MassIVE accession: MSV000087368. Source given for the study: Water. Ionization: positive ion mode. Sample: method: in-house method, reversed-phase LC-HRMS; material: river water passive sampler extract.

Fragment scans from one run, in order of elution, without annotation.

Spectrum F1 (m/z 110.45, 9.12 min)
51.0226 43
53.0377 46
53.9371 48
55.0283 65
55.9339 999
56.9411 603
57.9327 224
58.0642 922
59.0720 282
59.9286 70
59.9307 58
60.9841 50
65.0367 57
65.0389 52
66.0425 42
66.0448 56
66.0471 42
70.9401 45
71.9262 93
71.9285 102
72.9358 817
77.0372 68
80.0480 106
81.9368 625
93.0553 255
94.0397 43
97.9681 59
108.0795 68

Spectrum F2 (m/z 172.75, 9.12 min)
55.0283 76
56.9411 431
58.0642 196
58.0663 122
71.9297 68
72.9346 139
77.0359 115
77.0384 149
80.0467 63
89.9372 64
91.0524 113
97.9668 234
107.0487 993
108.0503 74
109.0713 61
109.0743 86
110.0323 91
110.0368 91
120.0802 66
133.0718 72
133.0751 77
135.0321 211
135.0403 999
136.0455 77
151.0853 84
152.0532 103
152.0567 67
152.0601 60

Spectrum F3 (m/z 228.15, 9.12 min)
55.0523 498
55.0543 508
58.0631 645
70.9555 368
77.0347 431
77.0372 447
77.0409 313
79.0538 577
81.0434 324
83.0474 317
91.0510 536
91.0551 498
93.0688 999
105.0665 394
107.0472 751
111.0405 365
119.0471 418
120.0541 311
121.0637 389
122.0683 383
137.9631 331
147.0880 316
150.0896 354
155.0698 354
160.0604 348
165.0488 314
165.0542 480
200.8672 348

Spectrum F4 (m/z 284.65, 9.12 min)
56.0484 67
56.0505 52
60.0427 102
74.0563 69
74.0587 105
74.0623 51
86.0577 172
86.0616 61
88.0382 155
101.0434 46
102.0535 113
104.0716 55
114.0519 226
132.0632 999
133.0670 62
134.0941 37
135.0272 33
135.0305 38
152.0532 139
152.0619 57
160.0586 585
161.0601 62
161.0655 46
200.8593 35
200.8672 81
266.9944 34
282.2195 35
282.2242 37

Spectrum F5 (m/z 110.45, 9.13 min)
51.0216 52
53.0377 46
53.9371 47
55.0273 54
55.9339 943
56.9411 495
57.9327 160
58.0642 887
59.0731 232
59.9286 61
60.9863 58
65.0356 49
65.0378 56
66.0448 43
70.0631 45
70.9401 56
71.9285 88
72.9370 999
77.0372 53
80.0467 93
80.0518 50
81.9355 454
92.0491 44
93.0553 188
94.0384 38
97.9668 36
100.9291 39
108.0810 48

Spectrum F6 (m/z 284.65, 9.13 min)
56.0484 65
56.0515 37
60.0438 41
74.0587 117
86.0590 130
86.0655 54
88.0368 81
88.0408 53
102.0521 56
102.0549 66
104.0716 34
114.0519 182
132.0648 999
133.0670 45
152.0532 88
152.0567 84
152.0619 37
160.0586 555
161.0619 44
176.1055 32
200.8652 47
200.8692 37
282.2195 57

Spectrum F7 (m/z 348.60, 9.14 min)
73.0449 119
97.0255 137
113.1048 125
152.0515 304
164.8684 94
166.0531 98
192.0814 122
192.0853 140
254.8650 126
260.1501 119
266.9944 103
276.1395 112
314.1576 129
316.1789 142
326.9636 106
327.0677 182
327.0829 121
327.0880 104
332.1269 99
332.1525 98
332.1678 232
332.1730 178
332.1781 222
333.1716 126
334.1871 999
334.1974 321
335.1888 217
336.1456 98

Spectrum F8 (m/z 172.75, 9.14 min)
55.0533 84
55.9339 89
56.9411 430
58.0632 168
58.0653 154
71.9286 103
72.9358 199
77.0360 90
77.0409 65
80.0468 69
89.9359 60
89.9386 74
91.0524 91
91.0551 68
97.9654 208
97.9682 208
107.0501 807
108.0504 61
108.0533 68
109.0743 63
120.0787 71
133.0735 110
135.0338 172
135.0436 999
136.0455 86
150.0758 62
151.0854 91
152.0533 58

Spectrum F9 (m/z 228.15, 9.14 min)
55.0533 752
58.0632 610
72.9358 431
77.0384 797
79.0513 522
79.0538 696
83.0487 582
91.0524 999
91.0564 840
93.0689 790
96.9371 459
107.0472 860
111.0405 397
113.9605 409
119.0456 419
120.0526 487
121.0607 502
121.0638 402
122.0684 435
137.9615 424
149.0560 415
149.0611 427
155.0664 537
165.0542 511
200.8653 492
207.0302 466
219.1239 451
224.1294 422

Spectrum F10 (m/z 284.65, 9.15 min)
56.0463 43
56.0494 63
60.0428 60
74.0587 90
74.0623 57
86.0591 179
88.0342 83
88.0382 96
102.0493 41
102.0521 84
114.0534 244
132.0648 999
133.0686 55
134.0925 43
135.0273 37
149.0217 31
152.0481 45
152.0550 81
152.0602 76
160.0569 542
161.0566 32
161.0602 57
161.0655 50
161.0691 32
200.8653 39
200.8693 55
228.8621 39
282.2220 36

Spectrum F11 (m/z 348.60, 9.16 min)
73.0461 81
97.0256 62
136.0570 77
136.0602 95
148.0738 72
152.0550 127
192.0853 84
192.0970 76
197.0356 70
260.1479 77
266.9922 82
266.9968 68
276.1419 85
316.1740 86
326.9612 65
327.0779 117
330.1191 64
332.1577 69
332.1628 79
332.1705 250
332.1756 163
334.1770 348
334.1847 999
334.1950 327
335.1812 132
335.1889 209
335.1941 115
336.1895 83

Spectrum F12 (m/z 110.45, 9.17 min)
53.0367 45
53.9382 56
55.9339 999
56.9411 588
57.9338 206
58.0642 772
59.0709 265
59.0731 190
59.9297 82
60.9852 59
60.9874 45
65.0378 67
66.0437 45
66.0460 59
67.9338 43
67.9361 45
70.0643 47
71.9297 104
72.9358 748
77.0372 65
80.0480 85
81.9368 605
93.0540 220
93.0567 279
97.9668 47
97.9695 47
107.0705 50
108.0766 62

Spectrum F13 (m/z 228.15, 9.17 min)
55.0533 660
58.0653 453
72.9370 459
77.0335 412
77.0359 865
77.0409 380
79.0525 840
79.0550 479
83.0461 444
91.0537 866
93.0675 999
93.0702 847
107.0487 924
111.0419 501
119.0456 425
120.0510 437
120.0541 437
121.0606 401
121.0637 390
130.0638 458
132.0648 481
149.0577 549
149.0628 393
155.0733 392
163.0367 378
165.0524 392
200.8672 484
224.1273 404

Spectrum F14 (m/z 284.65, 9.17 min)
56.0463 53
56.0484 77
60.0427 49
74.0563 88
74.0587 117
86.0590 194
88.0342 65
88.0382 100
102.0507 56
102.0535 75
102.0564 42
104.0688 51
104.0716 40
114.0489 134
114.0519 256
132.0632 999
133.0637 53
133.0670 69
133.0718 41
134.0925 45
134.0973 36
152.0532 53
160.0568 480
160.0604 537
161.0637 55
172.8603 62
200.8672 50
282.2148 69

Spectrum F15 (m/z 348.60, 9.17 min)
73.0449 83
113.1048 88
136.0602 90
152.0532 100
152.0584 90
164.0942 101
192.0814 103
192.0872 131
254.8695 85
266.9922 100
276.1418 84
316.1739 98
316.1814 95
327.0753 138
327.0804 154
327.0855 92
328.0866 82
332.1577 92
332.1628 170
332.1679 163
332.1781 231
334.1820 999
334.1872 933
334.2103 89
335.1760 80
335.1863 241
335.1940 121
335.1991 93

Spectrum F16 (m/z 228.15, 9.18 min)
55.0512 462
55.0543 762
55.0575 390
56.0484 390
58.0631 467
58.0653 646
70.0631 380
72.9358 571
77.0372 999
79.0525 594
79.0550 596
83.0487 425
91.0524 860
93.0689 776
93.0716 590
96.9357 470
103.0530 585
107.0458 929
111.0419 642
113.9605 462
120.0525 503
121.0606 500
149.0577 548
155.0699 435
162.0880 396
165.0524 445
200.8652 550
200.8692 440

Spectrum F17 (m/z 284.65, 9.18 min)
56.0484 77
60.0438 54
74.0587 108
74.0611 89
86.0577 191
88.0355 83
88.0382 114
102.0493 40
102.0521 53
102.0578 32
114.0519 181
114.0549 243
114.0579 78
132.0632 999
133.0654 42
133.0686 48
133.0718 51
134.0957 41
160.0568 580
161.0583 44
161.0619 47
200.8633 59
200.8692 66
266.9944 37
282.2172 66
282.2219 35
282.2266 34

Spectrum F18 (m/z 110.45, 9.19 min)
53.0368 40
53.0388 41
53.9372 46
54.9451 47
55.9339 999
56.9411 465
57.9328 179
57.9360 135
58.0643 761
59.0710 203
59.9286 58
59.9308 56
60.9842 77
65.0379 83
66.0449 76
70.0644 40
70.9390 39
71.9286 87
72.9358 772
77.0360 66
79.9401 42
80.0481 95
81.9356 578
92.0479 39
93.0554 310
97.9669 53
106.0619 35
108.0796 59

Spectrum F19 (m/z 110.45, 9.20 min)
53.0378 65
53.9382 54
55.9339 999
56.9411 465
57.9338 212
58.0643 836
59.0720 259
59.9297 87
60.9842 56
60.9864 60
65.0356 49
65.0379 109
66.0449 60
70.0620 49
70.0644 58
70.9402 47
71.9286 110
72.9358 849
77.0372 84
80.0456 66
80.0481 80
81.9356 605
92.0479 54
93.0568 303
94.0603 47
97.9669 66
108.0782 54
108.0811 56

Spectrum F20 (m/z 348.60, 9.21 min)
73.0450 198
164.0890 118
164.8686 102
165.8706 89
192.0816 129
192.0874 173
254.8675 91
266.9993 122
276.1398 102
276.1468 110
276.1537 109
288.1801 99
316.1742 120
316.1792 96
327.0655 102
327.0706 132
327.0756 127
328.0818 122
330.1525 140
330.1576 94
332.1580 97
332.1631 119
332.1810 104
334.1849 999
334.1926 916
335.1789 127
335.1943 287
335.1994 118

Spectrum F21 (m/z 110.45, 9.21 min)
51.0237 37
53.0367 50
53.9372 33
55.9329 999
56.9411 467
57.9327 177
58.0642 740
59.0720 247
59.9286 64
60.9853 59
60.9875 38
65.0367 61
66.0426 44
66.0449 61
67.9327 35
70.0632 82
70.9414 45
71.9286 81
72.9370 773
77.0360 56
80.0480 88
81.9369 577
91.0538 34
92.0478 42
93.0554 246
97.9668 50
106.0647 33
108.0796 53

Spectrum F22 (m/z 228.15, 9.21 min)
55.0513 472
55.0533 583
57.0673 442
58.0632 712
72.9346 401
72.9382 400
77.0348 648
77.0372 589
79.0538 551
83.0488 381
91.0498 518
91.0538 643
93.0662 887
93.0703 999
105.0666 508
107.0458 761
107.0487 633
107.0516 509
110.0574 528
111.0435 390
119.0441 512
119.0487 533
121.0638 488
135.0420 510
149.0560 381
163.0368 374
200.8634 480
224.1253 386

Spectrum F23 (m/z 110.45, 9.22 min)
53.0367 40
53.0388 32
55.0523 45
55.9339 785
56.9411 314
57.9338 155
58.0642 741
59.0720 185
59.9286 51
60.9842 35
65.0367 54
66.0449 45
70.0632 59
70.0655 44
70.9402 57
71.9274 57
71.9298 55
72.9358 999
74.9348 33
77.0372 60
80.0493 47
81.9356 335
92.0492 34
93.0499 51
93.0554 216
97.9668 37
106.0647 33
108.0796 32

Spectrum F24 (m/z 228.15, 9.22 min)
55.0523 457
58.0632 513
58.0653 339
70.0644 369
70.9556 391
72.9346 530
77.0335 365
77.0372 529
77.0409 346
79.0501 397
79.0526 645
83.0475 436
91.0498 449
91.0538 999
93.0689 915
103.0516 527
107.0444 433
107.0473 959
107.0502 587
111.0420 335
112.9676 344
149.0543 388
155.0699 447
163.0368 443
165.0543 334
173.0783 522
200.8634 432
207.0303 338

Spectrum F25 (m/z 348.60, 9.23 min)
73.0438 110
112.0978 92
113.1064 134
150.0724 87
164.8722 86
192.0873 153
254.8629 88
276.1420 88
276.1467 102
316.1691 91
316.1741 97
316.1791 95
327.0603 89
327.0654 89
327.0704 162
327.0806 230
330.1472 123
330.1626 85
332.1655 122
332.1783 84
334.1258 85
334.1848 999
334.1925 656
334.2002 225
335.1736 129
335.1813 126
335.1865 132
335.1942 166

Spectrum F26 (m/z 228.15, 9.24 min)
55.0523 243
55.0544 395
58.0632 372
70.9568 256
72.9335 265
72.9383 311
77.0361 459
79.0527 359
83.0463 225
91.0499 310
91.0525 668
93.0690 999
105.0681 285
107.0474 513
107.0517 282
111.0406 295
111.0451 239
119.0473 248
120.0512 255
120.0543 266
121.0639 282
149.0579 251
155.0648 325
163.0370 349
165.0490 266
200.8695 228
207.1133 249
207.1174 227

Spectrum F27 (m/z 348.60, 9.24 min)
73.0450 124
113.1035 142
164.8687 110
192.0797 167
192.0875 220
192.0914 163
254.8699 127
260.1460 115
266.9995 139
267.0041 146
276.1376 113
316.1644 105
316.1694 142
327.0733 165
327.0860 105
330.1527 172
330.1578 227
332.1658 182
332.1735 127
334.1697 190
334.1877 999
334.1954 512
334.2005 210
335.1765 129
335.1816 165
335.1894 356
335.1945 288
342.0171 118

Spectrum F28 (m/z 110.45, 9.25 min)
53.0368 39
53.9372 30
55.9329 530
56.9412 180
57.9328 93
58.0643 439
59.0721 138
59.9276 32
59.9298 33
60.9842 42
65.0357 33
65.0379 35
70.0632 49
70.9414 37
71.9263 36
72.9359 999
77.0385 35
80.0456 35
80.0494 53
81.9357 196
93.0555 131
98.0587 46

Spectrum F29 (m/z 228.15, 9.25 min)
55.0523 544
56.0485 386
58.0622 403
58.0643 497
72.9347 648
77.0385 942
77.0410 373
79.0514 543
91.0525 947
93.0676 689
103.0531 385
105.0667 489
107.0474 999
111.0406 525
113.9636 480
119.0488 465
121.0608 509
122.0592 404
135.0405 391
135.0486 484
137.9666 400
149.0579 623
149.0630 398
155.0701 425
162.0740 536
163.0334 445
173.0711 403
224.1192 371

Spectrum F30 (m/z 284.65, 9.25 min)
56.0485 53
56.0506 45
60.0418 61
60.0461 37
74.0576 117
86.0592 194
88.0370 149
102.0494 38
102.0537 74
102.0579 32
104.0661 33
104.0689 49
113.9636 36
114.0551 196
132.0650 999
133.0656 60
133.0704 48
134.0959 40
160.0553 519
160.0589 698
161.0586 31
161.0622 38
161.0657 32
200.8636 34
200.8675 42
282.2176 53
282.2247 36

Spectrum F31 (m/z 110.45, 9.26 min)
51.0207 37
53.0378 32
53.9383 38
55.0534 58
55.9340 835
56.9412 294
56.9475 40
57.9349 122
58.0643 601
59.0710 167
59.0742 118
59.9276 46
59.9297 56
60.9842 43
65.0356 38
65.0379 46
70.0632 69
70.9402 43
70.9556 42
71.9286 72
72.9359 999
77.0373 58
80.0481 74
81.9357 304
93.0541 115
97.9669 40
98.0586 52
108.0782 46

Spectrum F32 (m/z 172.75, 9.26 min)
55.0513 65
55.0534 79
55.9329 129
56.0474 94
56.9401 407
56.9422 459
56.9454 90
58.0643 174
67.9327 94
70.9556 102
72.9359 408
77.0373 146
79.0527 109
80.0469 67
84.9570 82
89.9374 103
91.0512 112
97.9669 232
106.0634 81
107.0474 836
108.0520 96
112.9662 98
117.0552 71
120.0788 79
135.0421 999
136.0440 85
136.0489 78
161.0693 295

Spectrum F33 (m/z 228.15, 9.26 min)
55.0523 732
55.0555 408
58.0643 604
72.9359 554
77.0373 879
77.0397 698
79.0527 642
91.0525 867
93.0663 847
93.0690 999
105.0652 518
105.0695 529
107.0445 732
107.0488 779
111.0406 505
111.0436 512
119.0473 571
120.0542 620
121.0593 465
121.0639 412
135.0405 440
149.0544 502
149.0579 578
150.0726 422
162.0757 540
163.0351 532
200.8675 535
224.1234 481

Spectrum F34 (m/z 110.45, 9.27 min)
53.0368 32
53.9393 33
55.0523 52
55.0544 45
55.9329 809
56.9412 328
57.9339 152
58.0643 542
59.0721 137
59.9287 47
60.9831 34
60.9853 52
65.0379 41
70.0632 66
70.9402 32
70.9580 33
71.9275 57
72.9359 999
77.0385 33
80.0469 45
81.9357 281
93.0554 111
97.9683 32
98.0600 60
108.0782 32

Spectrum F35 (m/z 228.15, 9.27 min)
55.0534 460
58.0632 531
58.0654 441
70.9580 395
72.9335 429
72.9359 469
77.0373 698
79.0527 552
83.0463 417
91.0512 548
91.0539 514
93.0676 813
93.0730 429
96.9372 483
107.0430 432
107.0459 999
107.0517 399
111.0421 463
119.0488 426
121.0639 419
135.0405 517
144.0798 412
149.0562 496
149.0596 491
150.0743 619
162.0757 826
165.0526 405
200.8655 398

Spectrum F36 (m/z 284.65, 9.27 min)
56.0506 48
60.0428 62
60.0450 51
74.0564 60
74.0588 85
86.0592 114
86.0618 63
88.0383 64
102.0551 40
114.0521 195
114.0551 139
132.0634 999
133.0639 54
133.0672 60
133.0704 33
134.0959 34
160.0588 510
161.0586 37
200.8695 44

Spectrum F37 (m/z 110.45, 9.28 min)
53.0368 32
53.9362 31
53.9383 35
55.0534 53
55.9340 792
56.9412 364
57.9328 151
58.0643 564
59.0710 155
59.9287 59
60.9842 49
65.0379 42
70.0632 58
70.9426 30
70.9556 37
71.9275 65
71.9298 58
72.9359 999
77.0385 43
80.0481 45
81.9357 289
92.0479 34
93.0541 110
93.0568 104
97.9669 32
97.9697 39
98.0586 57

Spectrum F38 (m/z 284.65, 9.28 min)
56.0464 43
56.0485 61
56.0506 41
60.0439 97
74.0576 117
74.0624 34
86.0592 167
88.0370 79
88.0423 54
102.0551 57
104.0704 46
114.0536 229
114.0596 61
132.0634 999
133.0623 34
133.0672 47
133.0721 46
134.0927 33
134.0975 32
160.0588 568
161.0621 37
161.0657 31
200.8616 33
282.2153 34

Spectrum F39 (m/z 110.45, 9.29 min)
51.0217 37
53.0378 40
53.9372 34
55.0534 50
55.9329 892
56.9412 382
57.9339 161
58.0643 677
59.0710 156
59.9287 52
60.9842 45
60.9864 50
65.0379 48
70.0656 58
70.9391 42
70.9556 43
70.9580 36
71.9263 60
71.9287 91
72.9359 999
77.0361 77
80.0481 59
81.9370 391
93.0555 114
97.9655 47
97.9683 43
98.0586 55
108.0812 35

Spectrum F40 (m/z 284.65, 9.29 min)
56.0485 79
60.0417 57
60.0450 37
74.0552 52
74.0576 86
74.0612 72
86.0579 142
88.0343 47
88.0383 86
88.0423 40
102.0537 101
102.0565 57
104.0689 32
114.0521 199
114.0551 174
132.0634 999
133.0672 52
134.0943 41
160.0588 603
161.0657 37
201.0466 34
282.2176 49
282.2247 39

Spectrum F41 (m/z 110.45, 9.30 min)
51.0227 32
53.0368 33
53.9382 46
55.0534 50
55.9340 938
56.9412 376
57.9338 135
58.0643 654
59.0721 182
59.9287 61
60.9853 63
65.0368 51
70.0620 50
70.0644 68
70.9391 36
70.9414 36
70.9568 37
71.9275 65
72.9359 999
77.0373 63
80.0494 68
81.9369 351
93.0541 109
93.0568 81
97.9655 42
97.9683 33
98.0586 52
106.0619 36

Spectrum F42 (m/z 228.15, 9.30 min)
55.0534 625
58.0632 452
72.9347 778
77.0360 699
77.0397 596
79.0514 639
79.0539 799
91.0512 738
93.0663 762
93.0703 821
96.9358 410
107.0459 999
111.0421 647
120.0542 605
120.0573 430
136.0735 410
137.9600 554
137.9650 414
148.0739 448
149.0579 491
150.0726 461
150.0777 559
155.0666 519
162.0846 415
173.0729 408
200.8655 440
207.0284 464
224.1276 427

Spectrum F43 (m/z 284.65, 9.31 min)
56.0474 67
58.0643 38
60.0417 46
60.0439 41
74.0576 100
86.0591 213
88.0356 54
88.0383 67
102.0494 45
102.0536 58
104.0675 41
107.0459 36
107.0488 30
114.0550 184
115.0498 37
132.0650 999
133.0655 57
133.0688 37
160.0588 542
161.0568 45
161.0603 41
161.0639 43
282.2176 33

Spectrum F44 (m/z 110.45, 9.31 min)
53.0368 38
53.9372 32
55.0534 56
55.9340 779
56.9412 354
57.9338 154
58.0643 665
59.0721 192
59.9287 50
60.9853 71
62.9279 31
65.0368 41
70.0620 42
70.0644 54
70.9402 47
70.9426 39
71.9263 49
71.9286 69
72.9359 999
77.0385 42
80.0494 52
81.9357 378
93.0554 85
93.0595 34
98.0600 39
108.0768 33

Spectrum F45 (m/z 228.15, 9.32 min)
55.0513 581
55.0555 492
58.0632 447
58.0654 445
72.9347 587
77.0336 408
77.0373 933
79.0526 698
91.0525 776
93.0663 788
93.0690 986
93.0717 716
96.9386 358
103.0531 565
105.0681 469
107.0430 426
107.0488 999
111.0391 423
111.0436 405
119.0457 366
119.0488 459
120.0527 353
121.0654 365
149.0579 871
149.0630 588
155.0683 471
165.0562 483
173.0784 443

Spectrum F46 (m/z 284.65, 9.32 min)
56.0474 50
56.0495 43
58.0611 31
58.0643 30
60.0428 66
60.0450 62
74.0600 98
86.0591 141
88.0356 62
88.0383 54
88.0409 34
102.0536 57
104.0703 35
107.0459 35
114.0535 245
132.0634 999
133.0639 38
133.0672 50
134.0910 36
160.0588 485
161.0585 35
161.0621 46
200.8675 33
200.8695 33
279.0942 30
282.2199 40

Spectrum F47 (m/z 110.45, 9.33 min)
53.0388 37
53.9382 52
55.0523 40
55.9339 939
56.9411 365
57.9338 133
58.0653 611
59.0720 165
59.9286 54
59.9308 48
60.9864 45
65.0390 35
67.9327 46
70.0644 56
70.9402 42
70.9556 46
71.9274 63
72.9358 999
77.0348 41
77.0385 34
80.0481 85
81.9369 352
93.0540 61
93.0568 73
97.9655 58
97.9696 33
98.0572 42
108.0796 32

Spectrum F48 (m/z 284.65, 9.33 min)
56.0484 78
56.0505 72
58.0632 54
58.0653 37
60.0417 43
60.0439 48
74.0588 104
74.0612 74
86.0578 150
88.0369 82
102.0479 47
102.0536 58
102.0564 55
104.0703 41
107.0444 38
107.0473 51
107.0517 38
114.0535 257
114.0565 132
114.0625 42
132.0633 999
133.0655 66
133.0703 73
134.0926 78
160.0588 639
161.0603 47
200.8654 32
282.2198 52

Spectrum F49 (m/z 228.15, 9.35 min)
55.0533 493
56.9411 344
58.0642 413
70.9591 442
72.9334 352
72.9358 539
77.0384 823
79.0526 675
91.0524 769
93.0675 876
105.0665 451
107.0472 999
111.0405 349
113.9635 356
119.0487 376
120.0541 462
121.0622 492
124.9673 460
126.9810 384
126.9842 378
134.0925 358
137.9632 351
149.0577 609
149.0628 351
155.0699 406
163.0385 489
200.8633 347
207.0302 342

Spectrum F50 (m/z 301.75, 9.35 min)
56.0463 85
56.0505 85
60.0438 85
74.0587 94
74.0611 85
81.0434 101
86.0591 91
88.0369 92
114.0504 132
122.0699 999
122.0730 707
123.0724 103
123.0755 275
129.0667 85
132.0632 470
133.0670 188
133.0719 116
140.8673 85
148.0738 85
160.0569 332
161.0584 136
161.0637 147
168.8654 138
194.8797 85
281.0416 109
297.0992 192
297.1089 147
298.1019 132

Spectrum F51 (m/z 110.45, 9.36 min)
53.0377 40
53.9361 36
55.0523 41
55.9339 999
56.9411 404
57.9327 153
58.0642 684
59.0709 202
59.0763 42
59.9275 46
59.9308 48
60.9841 39
60.9863 62
65.0378 56
70.0631 65
70.9413 36
70.9567 38
71.9274 72
71.9298 62
71.9321 41
72.9358 916
77.0372 68
80.0455 47
80.0493 54
81.9368 428
93.0526 61
93.0553 64
97.9668 52
